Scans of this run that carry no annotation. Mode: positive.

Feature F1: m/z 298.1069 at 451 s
mass/charge  rel_int
=========================
298.1099     100
271.1005     22
198.9888     15
264.1771     12
208.9838     12
256.9710     12
220.9165     11
200.9925     11
98.9757      11
107.0477     11

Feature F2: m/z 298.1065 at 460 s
mass/charge  rel_int
=========================
298.1086     100
271.1101     34
198.9932     33
98.9799      19
215.9001     15
215.0157     13
249.2237     12
157.9572     12
233.9055     12
281.0807     12

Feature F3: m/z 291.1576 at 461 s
mass/charge  rel_int
=========================
291.1609     100
248.1042     28
235.1034     22
289.1458     14
229.1433     14
104.9920     12
177.0828     12
246.0977     12
184.8905     11
166.0100     11

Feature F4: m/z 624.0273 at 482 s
mass/charge  rel_int
=========================
622.0297     100
540.0031     14
558.0153     7
477.9894     6
455.9928     4
624.0342     3
475.9927     3
478.9867     3
289.9442     3
125.9926     3

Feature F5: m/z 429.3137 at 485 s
mass/charge  rel_int
=========================
429.3201     100
262.9806     31
104.9895     21
269.0070     16
311.2986     11
180.9780     11
89.0607      10
305.0943     10
404.0334     9
405.3054     9

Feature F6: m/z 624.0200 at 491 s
mass/charge  rel_int
=========================
622.0275     100
540.0053     11
558.0120     8
477.9926     5
331.9563     4
413.9776     4
476.0032     4
455.9906     3
228.9836     2
269.9317     2

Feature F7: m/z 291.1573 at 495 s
mass/charge  rel_int
=========================
247.0941     100
248.1072     98
238.8249     54
274.1407     44
150.9126     43
256.9683     42
260.1433     42
141.0654     36
246.0993     36
271.1917     36

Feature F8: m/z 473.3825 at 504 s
mass/charge  rel_int
=========================
473.3869     100
199.1228     57
145.0739     38
132.0673     37
337.2632     33
338.2664     27
200.1310     24
269.1965     22
243.1893     20
146.0797     19

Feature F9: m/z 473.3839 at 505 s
mass/charge  rel_int
=========================
132.0698     100
199.1247     98
213.1426     50
471.3903     48
241.1781     47
200.1341     46
145.0744     38
337.2637     35
349.2653     29
185.1067     28

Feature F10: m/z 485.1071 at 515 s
mass/charge  rel_int
=========================
485.1132     100
299.0547     35
282.0533     33
301.0634     25
223.0668     24
357.0666     22
225.0526     18
305.0201     17
104.9927     17
285.0602     17

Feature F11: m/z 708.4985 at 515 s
mass/charge  rel_int
=========================
663.4517     100
607.3881     92
495.2694     84
551.3297     51
664.4493     50
552.3340     35
440.2101     29
270.0072     29
186.9884     27
496.2722     27

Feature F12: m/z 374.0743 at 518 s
mass/charge  rel_int
=========================
374.0790     100
224.0425     35
257.0204     31
371.3434     15
225.0443     10
259.0217     8
372.3388     7
258.0175     5
133.0760     4
276.9723     4

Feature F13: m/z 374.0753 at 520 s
mass/charge  rel_int
=========================
374.0769     100
224.0438     62
257.0221     45
225.0431     26
372.3503     20
371.3379     17
129.9859     13
259.0131     12
104.9880     11
132.0732     10

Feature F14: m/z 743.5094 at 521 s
mass/charge  rel_int
=========================
743.5173     100
243.1534     36
186.9997     35
555.4286     31
268.9990     24
487.2962     19
741.6065     17
244.1526     16
418.9969     16
483.3676     15

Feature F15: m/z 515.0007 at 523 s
mass/charge  rel_int
=========================
186.9975     100
269.0012     38
104.9901     28
266.9903     26
187.9960     24
184.8852     22
357.1362     19
187.0418     16
345.7962     16
415.3799     16

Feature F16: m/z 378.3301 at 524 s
mass/charge  rel_int
=========================
111.0263     100
246.0979     98
259.0187     96
259.0699     94
342.0935     94
376.0877     94
197.1613     92
186.9955     82
254.9797     82
258.0243     82

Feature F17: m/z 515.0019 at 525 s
mass/charge  rel_int
=========================
186.9955     100
268.9974     72
104.9918     52
184.8905     35
444.3896     32
128.9549     26
236.1037     21
256.2451     18
512.3356     18
302.9506     17

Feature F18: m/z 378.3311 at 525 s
mass/charge  rel_int
=========================
378.3361     100
376.0604     13
226.0384     12
295.1514     12
209.2265     12
224.0349     11
219.1203     11
335.1882     11
141.0534     11
260.0275     10

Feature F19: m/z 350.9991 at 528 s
mass/charge  rel_int
=========================
104.9918     100
186.9980     60
184.8866     19
105.9960     13
158.0847     12
108.8846     12
140.8975     10
187.0388     9
104.9655     9
269.0015     9

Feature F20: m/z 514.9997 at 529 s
mass/charge  rel_int
=========================
186.9951     100
268.9988     33
104.9929     29
184.8876     21
93.0684      15
442.3654     14
444.3844     14
266.8902     12
353.2754     11
456.4488     10

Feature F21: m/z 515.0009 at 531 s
mass/charge  rel_int
=========================
186.9960     100
268.9980     53
104.9918     45
184.8944     18
266.8944     14
348.8977     14
270.0028     13
343.2343     13
271.0034     12
113.8559     11

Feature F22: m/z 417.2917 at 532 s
mass/charge  rel_int
=========================
417.2975     100
104.9915     32
186.9945     29
254.9785     15
105.9888     13
357.1461     11
331.2032     11
374.1852     11
303.0752     10
269.9977     10

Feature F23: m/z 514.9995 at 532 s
mass/charge  rel_int
=========================
186.9965     100
104.9940     37
268.9955     30
444.3894     20
184.8858     15
123.1132     13
481.8808     12
281.0045     11
264.2033     10
280.9586     10

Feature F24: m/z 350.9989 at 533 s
mass/charge  rel_int
=========================
104.9925     100
186.9949     79
184.8891     47
268.9944     16
56.8922      13
129.9893     13
161.0920     12
266.9016     11
254.9895     10
184.9780     9

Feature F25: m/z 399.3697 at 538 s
mass/charge  rel_int
=========================
378.0410     100
380.0375     44
360.0329     31
379.0488     29
388.0409     28
199.0114     22
156.9993     21
396.4673     20
362.0231     18
260.0215     18

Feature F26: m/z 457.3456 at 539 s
mass/charge  rel_int
=========================
457.3500     100
211.9941     25
129.9819     22
186.9968     21
293.9932     19
379.2797     16
262.9849     12
176.0972     12
201.0530     11
439.4098     11

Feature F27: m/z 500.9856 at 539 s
mass/charge  rel_int
=========================
186.9952     100
104.9920     29
403.3784     28
175.0407     24
169.0264     17
461.3198     16
254.9892     15
338.1146     15
419.3405     14
266.9025     14

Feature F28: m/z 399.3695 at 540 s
mass/charge  rel_int
=========================
399.3727     100
378.0446     13
388.0354     6
133.0552     5
120.0859     4
311.3102     4
318.0936     4
389.0579     4
132.0913     4
145.0849     4

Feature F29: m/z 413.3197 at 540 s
mass/charge  rel_int
=========================
413.3255     100
369.3506     10
104.9940     9
149.0396     8
252.9639     8
267.2076     7
171.0644     7
239.2795     6
357.8161     6
289.2572     6

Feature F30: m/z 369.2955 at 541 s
mass/charge  rel_int
=========================
324.3341     100
202.9747     60
183.1002     56
240.7459     54
181.9879     52
200.8809     51
174.0029     50
105.0002     49
350.3291     48
110.1040     46

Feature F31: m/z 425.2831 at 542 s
mass/charge  rel_int
=========================
425.2889     100
262.9834     50
298.8628     18
171.1384     18
128.9517     16
209.0597     16
189.1771     16
128.1040     15
406.2787     15
189.0021     14

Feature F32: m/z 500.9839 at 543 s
mass/charge  rel_int
=========================
186.9956     100
104.9904     30
184.8894     27
266.9018     23
254.9844     16
134.9361     14
240.9376     14
461.3059     14
115.9621     13
364.3156     13

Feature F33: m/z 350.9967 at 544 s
mass/charge  rel_int
=========================
104.9917     100
186.9960     73
184.8891     30
269.0005     18
224.2101     11
330.2997     11
76.8854      10
301.2922     10
253.0502     10
188.0044     10

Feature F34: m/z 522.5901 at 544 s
mass/charge  rel_int
=========================
242.1712     100
272.2214     98
468.2814     91
104.9891     90
186.9905     88
519.4771     83
289.0148     81
184.8837     79
446.4499     79
129.9952     78

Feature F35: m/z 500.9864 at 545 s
mass/charge  rel_int
=========================
186.9960     100
499.4365     26
104.9913     25
254.9825     21
461.2968     16
172.9800     16
184.8901     13
311.1429     10
405.2145     10
415.1942     10

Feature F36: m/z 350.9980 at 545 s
mass/charge  rel_int
=========================
104.9928     100
186.9975     63
184.8908     46
185.0137     14
220.1878     11
185.9234     11
175.1437     10
105.9922     10
137.0954     10
186.8909     9

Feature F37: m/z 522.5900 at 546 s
mass/charge  rel_int
=========================
522.5973     100
184.8942     19
211.9917     15
269.0109     14
447.4094     14
128.9621     13
362.9512     12
129.9940     12
446.4010     12
280.1258     11

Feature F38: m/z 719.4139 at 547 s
mass/charge  rel_int
=========================
719.4225     100
228.9874     15
187.0022     8
268.9986     6
442.2353     6
441.2284     5
502.2287     4
128.9577     4
701.8773     4
187.9953     4

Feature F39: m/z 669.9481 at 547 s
mass/charge  rel_int
=========================
622.0475     100
177.1124     82
186.9999     66
254.1460     61
311.2939     50
131.0721     47
377.2233     41
133.0878     39
331.3126     38
145.0831     37

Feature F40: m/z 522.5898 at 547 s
mass/charge  rel_int
=========================
186.9953     100
381.3710     85
262.9901     64
124.1251     63
269.0046     59
376.3355     59
357.1438     58
447.4063     58
145.0711     57
446.4062     57

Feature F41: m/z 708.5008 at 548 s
mass/charge  rel_int
=========================
607.3915     100
551.3286     88
495.2659     80
663.4569     76
664.4570     51
552.3358     46
496.2714     37
608.3941     31
228.9847     23
439.2026     22

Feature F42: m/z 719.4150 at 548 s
mass/charge  rel_int
=========================
228.9848     100
716.9590     59
268.9972     43
187.0259     37
694.9510     34
455.2237     32
472.8799     32
559.1483     32
672.9280     32
441.2330     29

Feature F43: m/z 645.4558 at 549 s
mass/charge  rel_int
=========================
177.1136     100
199.1314     44
124.0785     43
133.0847     41
166.0899     40
228.9858     39
421.2429     36
375.2025     34
333.1954     33
243.1510     30

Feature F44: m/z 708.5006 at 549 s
mass/charge  rel_int
=========================
551.3284     100
663.4573     74
495.2663     69
607.3894     68
608.3952     34
496.2696     26
664.4661     23
552.3354     21
228.9837     17
439.2046     14

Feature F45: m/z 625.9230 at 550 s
mass/charge  rel_int
=========================
133.0873     100
228.9845     94
177.1120     65
377.2152     59
188.1058     39
623.0345     39
187.0024     34
515.3478     28
221.1367     26
147.0079     23

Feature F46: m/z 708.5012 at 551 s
mass/charge  rel_int
=========================
607.3912     100
551.3273     99
495.2673     78
663.4531     73
664.4536     50
608.3935     44
496.2721     33
552.3323     32
228.9855     27
439.2101     20

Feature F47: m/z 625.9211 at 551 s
mass/charge  rel_int
=========================
177.1122     100
623.0389     99
133.0856     98
144.0773     85
228.9860     82
392.9949     64
232.1243     62
261.1291     57
419.2230     56
624.0374     56

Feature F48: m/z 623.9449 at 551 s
mass/charge  rel_int
=========================
622.0284     100
540.0049     17
177.1082     10
477.9937     10
133.0871     9
228.9884     8
558.0265     8
168.1060     7
131.0757     6
232.1304     6

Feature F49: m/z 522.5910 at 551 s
mass/charge  rel_int
=========================
522.5952     100
446.4131     17
519.4980     17
520.5055     17
270.3159     16
371.1688     15
520.4689     13
104.9935     12
123.1233     11
360.1642     10

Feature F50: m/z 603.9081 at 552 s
mass/charge  rel_int
=========================
133.0860     100
144.0773     29
177.1122     27
188.1114     23
124.0795     21
210.1180     20
102.0673     18
186.9976     16
135.1025     15
61.0937      15

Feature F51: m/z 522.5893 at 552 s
mass/charge  rel_int
=========================
357.1473     100
446.3973     94
104.9922     84
520.4943     72
187.0105     69
381.3704     64
131.0651     60
123.1165     59
519.4699     59
186.9950     55

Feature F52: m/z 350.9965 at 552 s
mass/charge  rel_int
=========================
104.9916     100
184.8914     52
186.9962     47
269.0011     28
184.9797     10
188.0037     9
272.9171     9
226.8947     8
349.1547     8
202.9157     8

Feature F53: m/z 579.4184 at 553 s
mass/charge  rel_int
=========================
133.0870     100
177.1158     39
186.9970     37
155.0983     30
221.1361     28
269.0020     27
144.0770     26
228.9853     23
282.2766     21
175.0939     20

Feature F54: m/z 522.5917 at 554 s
mass/charge  rel_int
=========================
522.5966     100
371.1669     21
446.4063     21
123.1168     18
447.4000     16
519.5459     15
184.8960     13
520.4942     13
270.3124     11
249.9505     11

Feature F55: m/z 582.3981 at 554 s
mass/charge  rel_int
=========================
269.0006     100
283.2685     89
133.0877     75
254.9919     54
265.1718     47
377.2243     43
273.1907     36
537.5364     36
255.1492     35
194.1554     34

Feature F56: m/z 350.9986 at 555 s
mass/charge  rel_int
=========================
186.9962     100
104.9939     65
269.0052     23
184.8896     21
105.9934     10
121.0255     8
186.8901     8
240.1460     7
174.9073     7
142.9380     7

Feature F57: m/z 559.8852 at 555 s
mass/charge  rel_int
=========================
133.0872     100
177.1173     81
144.0773     78
228.9845     57
184.8895     49
221.1356     48
222.1442     48
186.9991     47
377.2112     46
421.2317     43

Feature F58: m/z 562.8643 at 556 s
mass/charge  rel_int
=========================
562.8715     100
282.2816     86
144.0767     63
559.4295     43
560.5198     40
457.3034     37
401.2924     36
319.0041     35
310.3135     33
177.1022     31

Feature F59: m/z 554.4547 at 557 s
mass/charge  rel_int
=========================
355.0714     100
356.0729     61
267.0032     61
223.0663     48
225.0462     44
228.9846     38
299.0680     36
281.0534     35
357.0695     35
285.0131     33

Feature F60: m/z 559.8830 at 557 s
mass/charge  rel_int
=========================
228.9819     100
285.0102     93
371.1677     84
207.0332     80
186.9948     74
355.0891     70
267.9966     66
270.0011     64
228.0412     63
268.9946     61

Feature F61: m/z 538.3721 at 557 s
mass/charge  rel_int
=========================
133.0857     100
282.2827     87
371.1601     72
283.2703     65
285.0068     54
223.0689     49
117.0910     44
144.0778     42
104.9879     40
129.9875     39

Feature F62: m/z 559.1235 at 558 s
mass/charge  rel_int
=========================
357.0749     100
283.0542     92
301.0616     89
224.0655     84
225.0645     65
356.0760     63
358.0703     58
355.0720     53
228.9841     48
287.0169     46

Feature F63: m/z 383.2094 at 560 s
mass/charge  rel_int
=========================
301.2153     100
302.2180     27
228.1671     10
335.1754     8
381.1774     8
109.0990     8
184.8786     7
247.1387     7
256.1249     7
233.1046     6

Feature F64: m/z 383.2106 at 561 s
mass/charge  rel_int
=========================
301.2149     100
369.1133     14
302.2219     12
329.1808     9
198.1237     9
293.2223     9
371.1501     9
206.1497     9
199.9950     8
179.1643     8

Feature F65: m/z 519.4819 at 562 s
mass/charge  rel_int
=========================
519.4865     100
446.4005     78
447.4002     34
418.4115     26
380.3543     25
186.9962     24
123.1177     23
371.1681     18
381.3599     17
450.2064     17

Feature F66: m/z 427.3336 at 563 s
mass/charge  rel_int
=========================
184.8910     100
255.1396     98
142.1474     91
341.2569     91
377.1390     89
425.4029     89
266.8972     87
371.1886     87
425.4357     87
161.1329     85

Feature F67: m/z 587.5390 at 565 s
mass/charge  rel_int
=========================
585.5473     100
359.0002     90
344.9882     79
561.5450     77
144.9348     74
251.1374     74
325.3356     69
154.9931     64
160.1097     63
239.0963     63

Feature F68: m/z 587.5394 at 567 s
mass/charge  rel_int
=========================
339.1653     100
210.1258     25
271.0125     24
340.1642     24
133.0857     23
341.1591     22
484.2951     22
253.9910     21
191.0314     21
360.3350     21

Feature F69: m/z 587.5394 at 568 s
mass/charge  rel_int
=========================
339.1634     100
192.1021     64
442.8533     59
221.1276     56
273.1151     53
341.1688     51
360.1578     50
406.0404     50
357.1414     49
550.3676     47

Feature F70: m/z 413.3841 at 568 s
mass/charge  rel_int
=========================
369.1304     100
167.0886     75
104.9935     73
370.1282     69
381.2552     68
411.3025     67
172.1203     65
237.0223     65
305.1745     65
320.2625     63

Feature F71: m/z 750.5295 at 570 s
mass/charge  rel_int
=========================
709.3787     100
711.3771     55
268.9954     38
710.3993     31
712.4036     31
685.4343     25
177.1076     24
314.2627     23
710.4976     23
747.4379     23

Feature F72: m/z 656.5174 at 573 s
mass/charge  rel_int
=========================
133.0871     100
177.1116     100
357.3370     52
225.2615     45
639.5060     44
221.1415     42
195.1257     24
415.2472     23
313.3166     20
178.1284     20

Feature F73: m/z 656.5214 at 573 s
mass/charge  rel_int
=========================
177.1152     100
133.0860     78
313.3115     38
134.0894     31
221.1377     30
415.2548     30
639.5103     26
225.2591     25
654.4149     25
155.1796     21

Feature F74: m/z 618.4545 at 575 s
mass/charge  rel_int
=========================
618.4625     100
615.5842     21
616.5789     12
211.9865     10
266.8927     7
293.9960     5
165.0055     4
475.9170     4
420.0066     4
186.9665     4

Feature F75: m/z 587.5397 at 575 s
mass/charge  rel_int
=========================
585.5402     100
585.4255     65
226.8715     58
260.9244     56
269.0098     56
335.2520     56
343.1352     56
283.2814     55
104.9865     52
129.9865     52

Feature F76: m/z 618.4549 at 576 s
mass/charge  rel_int
=========================
618.4636     100
615.5854     50
616.5847     39
540.0104     25
177.1166     13
293.9892     13
349.9626     11
184.8913     10
371.1643     10
616.6620     10

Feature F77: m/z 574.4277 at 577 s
mass/charge  rel_int
=========================
187.0004     100
395.1912     97
269.8683     85
269.0013     83
458.1313     59
520.1997     58
128.9501     55
334.1788     55
184.8923     54
300.2067     52

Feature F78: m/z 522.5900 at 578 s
mass/charge  rel_int
=========================
177.1143     100
184.8899     87
123.1179     82
270.3245     65
133.0887     64
507.4363     60
519.4921     60
371.1658     57
479.2762     56
283.1749     53

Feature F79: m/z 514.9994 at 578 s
mass/charge  rel_int
=========================
186.9973     100
269.0024     35
184.8927     24
104.9919     20
444.3879     15
128.9614     14
512.3561     13
266.8917     10
346.8005     10
289.8905     9

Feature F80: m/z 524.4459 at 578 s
mass/charge  rel_int
=========================
522.5990     100
507.4314     15
283.1764     12
270.3117     8
177.1153     8
284.1740     8
522.7255     6
133.0877     5
117.0960     5
318.9437     4

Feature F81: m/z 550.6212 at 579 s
mass/charge  rel_int
=========================
550.6284     100
184.8910     15
177.1134     11
355.0715     10
140.9729     9
298.1808     9
265.1977     8
325.9134     8
326.0606     8
465.2752     8

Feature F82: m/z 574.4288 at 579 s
mass/charge  rel_int
=========================
266.8901     100
184.8948     52
186.9980     48
244.9492     39
347.7936     39
137.1284     36
387.2894     35
421.1973     34
532.3749     34
148.9580     33

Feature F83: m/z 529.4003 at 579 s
mass/charge  rel_int
=========================
104.9926     100
184.8902     86
129.9910     73
527.4391     72
271.2159     58
384.8748     58
527.3700     58
443.3488     56
101.0568     55
333.7210     55

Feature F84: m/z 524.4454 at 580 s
mass/charge  rel_int
=========================
522.5997     100
133.0857     9
184.8906     9
508.4388     9
177.1118     6
225.2561     5
195.1296     4
368.0998     4
107.9700     4
224.8782     3

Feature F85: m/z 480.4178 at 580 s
mass/charge  rel_int
=========================
133.0871     100
177.1111     93
239.1520     79
463.3978     56
151.0999     49
195.1248     46
221.1396     39
141.1671     38
98.9865      36
113.1299     31

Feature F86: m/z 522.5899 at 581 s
mass/charge  rel_int
=========================
441.3622     100
298.3407     47
123.1189     39
184.8875     38
185.8941     34
519.2694     34
520.4935     34
447.4166     31
442.3492     26
134.0881     26

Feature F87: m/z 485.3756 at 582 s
mass/charge  rel_int
=========================
201.1049     100
184.8906     85
219.1128     73
156.1416     60
179.0634     60
288.6980     58
347.2600     58
309.0183     56
189.0142     55
363.1531     55

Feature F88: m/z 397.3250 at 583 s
mass/charge  rel_int
=========================
318.7947     100
160.0722     97
395.1241     97
204.1619     89
230.0365     84
145.0738     76
266.9071     73
315.1895     73
388.0256     73
249.7593     70

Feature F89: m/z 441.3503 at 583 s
mass/charge  rel_int
=========================
104.9886     100
385.1868     99
357.1422     97
242.8470     71
310.3271     64
343.2334     62
224.8881     58
355.1227     58
273.2304     55
438.4664     53

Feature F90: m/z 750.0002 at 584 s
mass/charge  rel_int
=========================
709.3812     100
133.0873     78
710.3922     68
221.1407     49
177.1149     47
711.3820     39
166.0904     37
712.3809     32
314.2437     26
358.7808     24

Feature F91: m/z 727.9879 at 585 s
mass/charge  rel_int
=========================
685.4384     100
686.4384     61
133.0860     50
177.1131     43
144.0782     39
188.1057     30
166.0944     29
243.1562     25
687.4488     19
377.2120     17

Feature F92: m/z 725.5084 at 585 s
mass/charge  rel_int
=========================
685.4383     100
686.4426     27
133.0894     23
177.1166     22
687.4399     14
144.0776     12
314.2495     12
265.1692     12
166.0908     10
686.5254     10

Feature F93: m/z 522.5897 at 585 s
mass/charge  rel_int
=========================
270.3175     100
386.1861     86
520.5092     83
385.1796     58
298.3455     55
520.2547     55
333.3179     50
215.0316     42
104.9987     42
226.8745     41

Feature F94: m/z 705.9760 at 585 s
mass/charge  rel_int
=========================
495.2688     100
551.3298     86
663.4556     65
607.3940     63
133.0868     34
608.3981     30
664.4606     29
552.3345     29
496.2715     18
177.1140     17

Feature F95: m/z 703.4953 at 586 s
mass/charge  rel_int
=========================
133.0868     100
177.1142     96
607.3954     93
551.3288     88
663.4627     64
144.0775     59
495.2671     48
188.1039     36
221.1396     35
166.0898     34

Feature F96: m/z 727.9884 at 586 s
mass/charge  rel_int
=========================
685.4366     100
686.4422     48
687.4474     24
177.1123     20
686.9537     11
687.9562     10
385.1815     10
133.0867     9
421.2279     9
269.0007     8

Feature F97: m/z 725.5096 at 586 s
mass/charge  rel_int
=========================
685.4341     100
686.4426     67
177.1124     18
341.3486     17
687.4432     14
166.0876     12
188.1068     11
228.9892     9
687.9741     8
227.2069     8

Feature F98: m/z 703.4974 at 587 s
mass/charge  rel_int
=========================
133.0882     100
495.2654     73
663.4547     63
551.3300     55
607.3912     41
177.1114     40
703.4893     27
221.1348     20
124.0831     18
485.3283     18

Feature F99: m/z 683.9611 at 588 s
mass/charge  rel_int
=========================
495.2716     100
177.1142     74
133.0862     61
166.0911     56
607.3939     56
496.2725     53
221.1420     52
551.3259     49
552.3360     48
664.4573     46

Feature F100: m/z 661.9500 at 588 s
mass/charge  rel_int
=========================
133.0862     100
177.1150     84
188.1058     60
421.2451     52
221.1424     51
551.3311     45
144.0786     44
102.0694     34
659.4750     33
166.0898     32

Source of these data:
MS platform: impact
Sample: method: injection 20 uL; material: sea surface water; extract: carbon solid-phase filter
Project: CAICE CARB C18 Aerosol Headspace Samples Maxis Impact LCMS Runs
